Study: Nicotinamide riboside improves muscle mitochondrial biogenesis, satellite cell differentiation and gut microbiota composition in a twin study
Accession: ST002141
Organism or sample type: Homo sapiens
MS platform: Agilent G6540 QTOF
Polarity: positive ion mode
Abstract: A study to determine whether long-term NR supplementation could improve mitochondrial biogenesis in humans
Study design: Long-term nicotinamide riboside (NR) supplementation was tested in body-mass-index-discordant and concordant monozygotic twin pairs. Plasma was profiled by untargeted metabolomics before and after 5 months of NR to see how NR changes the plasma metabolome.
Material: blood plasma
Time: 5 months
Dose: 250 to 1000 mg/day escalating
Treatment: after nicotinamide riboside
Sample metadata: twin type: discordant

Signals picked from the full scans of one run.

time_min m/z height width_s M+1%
11.49 716.549 4.0e2 39 -
11.50 224.129 7.2e2 24 -
11.50 484.394 5.0e2 4 -
11.50 258.205 4.9e2 7 -
11.50 280.241 4.7e2 10 -
11.50 453.343 4.4e2 2 -
11.51 392.288 6.9e2 6 -
11.51 364.306 6.6e2 12 -
11.51 195.187 6.5e2 10 -
11.51 396.352 6.4e2 7 -
11.51 498.402 6.1e2 6 -
11.51 111.092 5.7e2 12 -
11.51 155.118 5.5e2 14 -
11.51 123.055 4.2e2 30 -
11.51 421.352 4.0e2 9 -
11.52 213.143 8.8e2 16 -
11.52 126.110 5.4e2 8 -
11.52 170.117 5.0e2 12 -
11.52 746.562 4.7e2 46 -
11.52 211.135 4.4e2 9 -
11.52 318.024 4.4e2 18 -
11.52 323.287 4.4e2 9 -
11.53 234.223 9.8e2 6 -
11.53 136.052 8.3e2 6 -
11.53 134.096 7.7e2 16 -
11.53 193.143 7.1e2 24 -
11.53 62.929 6.8e2 19 -
11.53 300.201 6.1e2 4 -
11.53 371.326 5.4e2 12 -
11.53 352.322 5.3e2 13 -
11.53 311.185 4.8e2 13 -
11.53 149.023 4.3e2 6 -
11.53 397.340 4.1e2 4 -
11.53 367.375 3.9e2 18 -
11.54 211.142 4.8e2 7 -
11.54 676.676 4.2e2 12 -
11.54 225.122 4.0e2 7 -
11.54 508.546 4.0e2 8 -
11.55 316.321 9.4e2 61 -
11.55 337.328 8.5e2 14 -
11.55 208.135 4.7e2 10 -
11.55 142.123 4.5e2 10 -
11.56 153.139 6.4e2 4 -
11.56 208.171 5.8e2 10 -
11.56 121.088 5.8e2 7 -
11.56 133.080 5.5e2 5 -
11.56 484.382 5.0e2 3 -
11.56 437.370 4.4e2 6 -
11.56 410.346 4.4e2 6 -
11.57 139.050 1.7e3 26 -
11.57 381.340 8.6e2 31 -
11.57 209.164 6.0e2 12 -
11.57 394.316 4.7e2 5 -
11.57 294.205 4.2e2 9 -
11.58 239.148 1.2e3 9 -
11.58 309.227 3.9e2 5 -
11.58 152.071 3.9e2 7 -
11.58 240.231 3.8e2 7 -
11.59 226.179 1.9e3 39 -
11.59 167.154 7.8e2 4 -
11.59 498.399 7.4e2 5 -
11.59 325.204 5.8e2 9 -
11.59 328.204 5.0e2 5 -
11.60 343.296 8.0e2 26 -
11.60 484.411 5.6e2 10 -
11.60 251.152 5.6e2 12 -
11.60 288.253 4.4e2 6 -
11.61 351.332 7.6e2 6 -
11.61 111.055 6.1e2 10 -
11.61 406.204 4.9e2 7 -
11.61 366.318 4.6e2 20 -
11.62 199.129 1.2e3 20 -
11.62 277.198 1.2e3 6 -
11.62 319.284 7.0e2 40 -
11.62 169.087 5.0e2 8 -
11.62 172.132 4.6e2 19 -
11.62 133.075 4.6e2 6 -
11.62 470.390 4.5e2 3 -
11.62 83.061 4.5e2 6 -
11.62 209.201 4.5e2 7 -
11.62 396.357 4.1e2 6 -
11.63 557.445 9.0e2 16 -
11.63 659.513 6.2e2 34 -
11.64 227.174 2.0e3 24 -
11.64 214.179 8.4e2 3 -
11.64 223.217 6.6e2 22 -
11.64 112.039 6.1e2 6 -
11.64 372.346 5.8e2 18 -
11.64 272.187 4.1e2 6 -
11.65 150.076 5.4e2 12 -
11.66 147.983 6.0e2 9 -
11.66 528.436 5.2e2 9 -
11.66 466.376 3.8e2 9 -
11.67 334.305 5.0e2 7 -
11.67 542.427 4.5e2 9 -
11.68 195.185 7.8e2 29 -
11.68 528.420 5.2e2 7 -
11.68 92.933 4.9e2 44 -
11.68 167.113 4.4e2 7 -
11.68 124.039 4.3e2 2 -
11.68 200.201 3.8e2 10 -
11.69 138.102 5.6e2 13 -
11.69 198.157 5.6e2 7 -
11.69 359.096 4.4e2 26 -
11.70 214.181 1.1e3 10 -
11.70 440.356 5.0e2 10 -
11.70 703.544 4.2e2 15 -
11.70 170.155 4.1e2 10 -
11.70 216.159 4.1e2 6 -
11.71 72.044 1.0e3 5 -
11.71 224.130 6.6e2 9 -
11.71 141.102 4.9e2 5 -
11.71 211.170 4.7e2 8 -
11.71 153.100 4.0e2 10 -
11.72 282.279 1.6e3 23 -
11.72 604.389 8.7e2 5 -
11.72 229.121 6.6e2 8 -
11.72 172.098 6.4e2 16 -
11.73 924.014 6.4e2 5 -
11.73 453.345 6.2e2 13 -
11.73 152.101 5.4e2 5 -
11.73 169.132 4.2e2 25 -
11.73 323.287 3.9e2 6 -
11.73 141.959 3.8e2 10 -
11.74 239.081 1.2e3 6 -
11.74 394.164 9.9e2 32 -
11.74 566.570 5.6e2 18 -
11.74 306.279 5.3e2 15 -
11.74 155.116 4.4e2 7 -
11.74 508.546 4.2e2 7 -
11.74 127.086 4.0e2 16 -
11.75 325.203 6.0e2 12 -
11.75 243.133 5.8e2 6 -
11.75 244.263 4.9e2 27 -
11.75 369.347 3.9e2 5 -
11.76 300.203 7.0e2 20 -
11.76 498.401 6.7e2 14 -
11.76 484.392 4.9e2 4 -
11.76 383.399 4.5e2 12 -
11.76 212.173 4.4e2 5 -
11.76 228.158 4.3e2 8 -
11.77 337.325 9.4e2 20 -
11.77 237.232 9.1e2 23 -
11.78 309.298 7.8e2 38 -
11.78 410.351 6.6e2 12 -
11.78 279.162 4.6e2 8 -
11.78 393.327 4.2e2 7 -
11.79 243.135 7.8e2 3 -
11.79 199.182 6.5e2 6 -
11.79 605.391 5.8e2 8 -
11.79 410.344 4.5e2 7 -
11.79 131.081 4.0e2 4 -
11.80 136.051 9.9e2 12 -
11.80 125.071 6.5e2 9 -
11.80 364.307 6.4e2 14 -
11.80 240.198 5.2e2 7 -
11.80 349.294 4.9e2 24 -
11.81 340.352 1.7e3 79 -
11.81 239.083 1.2e3 13 -
11.81 74.096 5.4e2 23 -
11.81 645.496 5.0e2 15 -
11.81 183.102 4.2e2 3 -
11.82 208.133 4.2e2 6 -
11.83 557.446 8.8e2 10 -
11.83 351.330 8.6e2 10 -
11.83 213.141 7.3e2 9 -
11.83 100.112 6.2e2 9 -
11.83 235.132 6.0e2 12 -
11.83 112.040 5.9e2 5 -
11.83 711.210 5.2e2 36 -
11.83 198.185 4.9e2 8 -
11.83 708.508 4.7e2 7 -
11.83 171.149 4.6e2 9 -
11.84 378.324 1.0e3 23 -
11.84 200.165 8.3e2 9 -
11.84 230.176 5.8e2 20 -
11.84 352.316 5.4e2 10 -
11.84 172.170 5.2e2 11 -
11.84 295.225 3.8e2 6 -
11.85 239.150 1.2e3 13 -
11.85 313.332 5.0e2 14 -
11.86 211.170 5.5e2 22 -
11.86 128.117 5.2e2 7 -
11.86 167.118 4.8e2 11 -
11.86 208.170 4.7e2 9 -
11.86 174.126 3.9e2 10 -
11.88 209.163 7.8e2 6 -
11.88 195.183 7.3e2 4 -
11.88 279.158 6.8e2 4 -
11.88 256.175 6.0e2 13 -
11.88 542.434 5.4e2 5 -
11.89 440.356 6.7e2 12 -
11.89 211.143 6.5e2 3 -
11.89 226.123 6.1e2 13 -
11.89 356.077 5.8e2 8 -
11.89 216.161 5.3e2 5 -
11.89 126.110 5.1e2 7 -
11.89 142.123 4.8e2 9 -
11.89 341.357 4.1e2 20 -
11.89 344.227 4.1e2 4 -
11.89 280.261 3.9e2 10 -
11.90 365.345 8.8e2 46 -
11.90 250.181 5.8e2 6 -
11.90 272.258 5.1e2 15 -
11.90 288.251 4.3e2 13 -
11.91 280.238 8.0e2 13 -
11.91 422.348 6.4e2 34 -
11.91 199.179 5.9e2 8 -
11.91 410.344 4.5e2 7 -
11.91 201.101 4.3e2 12 -
11.91 496.344 4.0e2 4 -
11.92 344.232 5.1e2 3 -
11.92 394.314 4.9e2 8 -
11.92 258.205 4.5e2 4 -
11.92 172.133 4.2e2 14 -
11.93 297.241 6.3e2 12 -
11.93 462.319 5.3e2 8 -
11.93 294.206 4.6e2 6 -
11.94 429.340 7.9e2 16 -
11.94 334.309 7.6e2 14 -
11.94 312.162 4.3e2 5 -
11.95 193.142 7.9e2 7 -
11.95 702.535 7.7e2 34 -
11.95 152.118 5.8e2 4 -
11.95 563.466 4.9e2 18 -
11.95 383.402 4.5e2 9 -
11.95 170.154 4.4e2 4 -
11.95 272.225 4.0e2 18 -
11.96 245.193 7.9e2 37 -
11.96 528.434 5.0e2 15 -
11.96 252.124 4.3e2 9 -
11.97 234.097 7.4e2 9 -
11.97 142.124 5.5e2 6 -
11.98 312.157 6.6e2 14 -
11.98 224.132 6.5e2 6 -
11.98 107.071 6.1e2 5 -
11.98 152.100 5.7e2 6 -
11.98 383.398 4.0e2 12 -
11.99 213.144 7.6e2 7 -
11.99 498.400 5.9e2 9 -
11.99 352.321 4.8e2 11 -
11.99 155.118 4.5e2 12 -
11.99 267.207 4.3e2 9 -
11.99 452.357 4.1e2 6 -
12.00 210.156 4.6e2 5 -
12.00 171.101 4.3e2 5 -
12.01 227.173 1.9e3 12 -
12.02 213.197 7.0e2 20 -
12.02 138.100 5.6e2 7 -
12.02 528.425 4.6e2 7 -
12.02 150.077 4.5e2 7 -
12.03 239.082 8.1e2 13 -
12.03 440.380 6.6e2 32 -
12.03 410.348 5.3e2 7 -
12.04 237.233 6.9e2 20 -
12.04 396.357 6.6e2 21 -
12.04 170.126 5.6e2 9 -
12.04 476.307 4.4e2 8 -
12.05 425.366 1.5e3 21 -
12.05 282.278 1.2e3 12 -
12.05 218.078 1.1e3 34 -
12.05 208.169 7.8e2 15 -
12.05 223.218 7.5e2 12 -
12.05 251.184 7.4e2 4 -
12.05 223.988 6.1e2 35 -
12.05 601.475 5.9e2 6 -
12.05 144.138 4.9e2 7 -
12.05 379.304 4.5e2 9 -
12.05 110.060 4.1e2 29 -
12.05 528.410 3.8e2 7 -
12.06 277.198 9.6e2 3 -
12.06 145.076 6.8e2 18 -
12.06 124.039 4.9e2 16 -
12.06 228.229 4.3e2 4 -
12.07 364.309 6.8e2 6 -
12.07 542.425 6.8e2 9 -
12.07 127.086 4.0e2 7 -
12.08 256.229 4.6e2 6 -
12.09 111.055 6.2e2 5 -
12.10 252.204 5.9e2 7 -
12.10 454.379 5.4e2 3 -
12.10 230.178 5.1e2 6 -
12.10 172.133 4.3e2 5 -
12.11 378.327 8.8e2 12 -
12.11 300.205 8.1e2 11 -
12.11 290.284 5.5e2 21 -
12.11 138.055 4.9e2 9 -
12.11 196.151 4.5e2 4 -
12.12 239.149 1.2e3 29 -
12.12 123.055 5.7e2 27 -
12.12 169.085 5.0e2 6 -
12.12 156.114 5.0e2 8 -
12.12 149.023 4.6e2 13 -
12.12 311.184 4.6e2 5 -
12.12 340.260 4.3e2 4 -
12.12 198.185 3.9e2 9 -
12.13 227.154 9.3e2 4 -
12.13 283.176 6.0e2 7 -
12.13 131.082 4.7e2 7 -
12.13 228.138 4.3e2 5 -
12.13 716.551 4.3e2 16 -
12.13 288.255 4.2e2 9 -
12.13 341.356 3.9e2 10 -
12.14 208.135 4.7e2 6 -
12.14 153.101 4.7e2 10 -
12.14 356.315 4.6e2 6 -
12.15 319.285 7.0e2 6 -
12.15 243.133 5.9e2 6 -
12.15 344.229 5.4e2 21 -
12.15 181.171 5.1e2 12 -
12.15 256.226 4.0e2 7 -
12.16 277.198 7.3e2 4 -
12.16 396.360 5.7e2 10 -
12.16 112.040 5.2e2 12 -
12.16 452.353 4.7e2 13 -
12.16 127.086 4.4e2 5 -
12.16 298.047 4.0e2 5 -
12.17 234.100 6.8e2 5 -
12.17 153.139 6.5e2 21 -
12.17 306.277 6.0e2 6 -
12.17 147.056 5.1e2 7 -
12.17 244.263 4.2e2 10 -
12.18 159.157 1.1e3 18 -
12.18 228.228 6.8e2 4 -
12.18 396.351 6.4e2 9 -
12.18 453.348 4.3e2 15 -
12.18 169.132 4.0e2 9 -
12.18 170.153 3.9e2 18 -
12.19 354.337 7.2e2 13 -
12.19 440.377 5.9e2 7 -
12.19 115.086 4.3e2 3 -
12.20 227.173 2.0e3 12 -
12.20 421.352 5.6e2 9 -
12.20 138.102 4.7e2 16 -
12.20 364.143 3.9e2 15 -
12.21 356.078 5.9e2 2 -
12.21 408.331 5.7e2 39 -
12.21 352.319 4.4e2 5 -
12.21 337.143 4.3e2 4 -
12.21 170.126 4.0e2 4 -
12.22 363.310 1.1e3 30 -
12.22 243.207 7.9e2 8 -
12.22 223.214 6.4e2 12 -
12.22 305.268 5.3e2 5 -
12.23 239.081 9.1e2 12 -
12.23 172.134 6.2e2 6 -
12.23 366.316 5.6e2 7 -
12.23 155.117 5.5e2 8 -
12.23 208.167 5.5e2 7 -
12.23 392.342 4.1e2 12 -
12.23 296.231 4.0e2 7 -
12.24 137.071 7.0e2 14 -
12.24 394.162 5.5e2 14 -
12.24 211.168 5.2e2 4 -
12.24 245.196 4.6e2 6 -
12.24 394.314 3.8e2 13 -
12.25 425.366 1.2e3 15 -
12.25 279.160 6.9e2 15 -
12.25 226.122 5.5e2 4 -
12.25 224.131 5.2e2 7 -
12.25 145.075 5.0e2 6 -
12.25 125.070 4.2e2 22 -
12.25 298.047 4.1e2 4 -
12.26 308.116 4.3e2 6 -
12.26 498.403 4.0e2 4 -
12.27 169.087 5.4e2 6 -
12.27 410.346 5.2e2 7 -
12.27 208.132 5.0e2 3 -
12.27 172.098 4.9e2 29 -
12.28 378.328 9.1e2 7 -
12.28 200.164 6.6e2 6 -
12.28 228.231 4.5e2 5 -
12.28 107.070 4.4e2 13 -
12.28 184.143 4.1e2 13 -
12.28 343.297 4.0e2 9 -
12.28 244.266 3.8e2 6 -
12.29 199.180 6.8e2 9 -
12.29 138.056 5.6e2 6 -
12.29 283.175 5.2e2 12 -
12.29 514.417 4.4e2 6 -
12.29 470.396 3.9e2 6 -
12.30 216.159 5.8e2 4 -
12.30 127.085 5.4e2 10 -
12.30 256.230 4.3e2 7 -
12.31 256.174 7.1e2 9 -
12.31 59.060 4.7e2 13 -
12.31 267.228 4.2e2 6 -
12.31 124.039 3.8e2 10 -
12.32 227.176 1.8e3 5 -
12.32 234.097 8.5e2 9 -
12.32 244.290 5.5e2 5 -
12.32 89.059 5.5e2 7 -
12.32 408.331 4.3e2 8 -
12.33 126.110 7.6e2 6 -
12.33 225.120 5.3e2 10 -
12.33 240.199 5.1e2 10 -
12.33 563.466 4.1e2 8 -
12.34 251.155 6.7e2 37 -
12.34 226.124 5.1e2 8 -
12.34 299.305 4.0e2 9 -
